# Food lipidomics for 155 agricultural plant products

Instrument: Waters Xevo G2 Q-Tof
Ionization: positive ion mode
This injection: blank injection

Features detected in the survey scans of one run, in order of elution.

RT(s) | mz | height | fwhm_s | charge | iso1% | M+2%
20 | 185.114 | 3.3e2 | 2 | - | - | -
20 | 193.135 | 2.3e2 | 2 | - | - | -
20 | 214.178 | 2.0e2 | 2 | - | - | -
20 | 163.135 | 5.1e2 | 2 | - | - | -
20 | 251.176 | 3.8e2 | 1 | - | - | -
20 | 227.161 | 3.3e2 | 3 | - | - | -
21 | 190.950 | 5.0e2 | 2 | - | - | -
21 | 147.938 | 3.1e2 | 3 | - | - | -
21 | 183.142 | 2.9e2 | 2 | - | - | -
21 | 200.165 | 2.5e2 | 1 | - | - | -
21 | 107.073 | 2.4e2 | 2 | - | - | -
21 | 101.061 | 2.2e2 | 2 | - | - | -
21 | 217.112 | 2.1e2 | 2 | - | - | -
21 | 209.154 | 4.8e2 | 5 | - | - | -
21 | 169.131 | 3.3e2 | 2 | - | - | -
21 | 231.166 | 3.2e2 | 2 | - | - | -
22 | 190.956 | 5.4e2 | 3 | - | - | -
22 | 146.982 | 3.4e2 | 4 | - | - | -
22 | 157.049 | 2.3e2 | 1 | - | - | -
22 | 223.167 | 5.2e2 | 2 | - | - | -
23 | 213.150 | 4.4e2 | 2 | - | - | -
23 | 171.124 | 2.5e2 | 2 | - | - | -
23 | 277.130 | 2.3e2 | 1 | - | - | -
23 | 215.026 | 3.3e2 | 3 | - | - | -
23 | 197.149 | 2.1e2 | 2 | - | - | -
23 | 279.094 | 2.0e2 | 5 | - | - | -
24 | 199.171 | 3.1e2 | 2 | - | - | -
24 | 209.147 | 4.2e2 | 2 | - | - | -
24 | 195.136 | 2.4e2 | 3 | - | - | -
24 | 163.130 | 4.2e2 | 2 | - | - | -
24 | 391.281 | 3.0e2 | 3 | - | - | -
25 | 163.078 | 2.4e2 | 2 | - | - | -
25 | 207.164 | 4.0e2 | 3 | - | - | -
26 | 194.124 | 3.3e2 | 2 | - | - | -
26 | 146.978 | 3.2e2 | 2 | - | - | -
26 | 169.132 | 2.9e2 | 2 | - | - | -
26 | 391.276 | 2.8e2 | 1 | - | - | -
26 | 228.191 | 4.0e2 | 2 | - | - | -
26 | 183.104 | 2.3e2 | 5 | - | - | -
26 | 211.174 | 2.3e2 | 2 | - | - | -
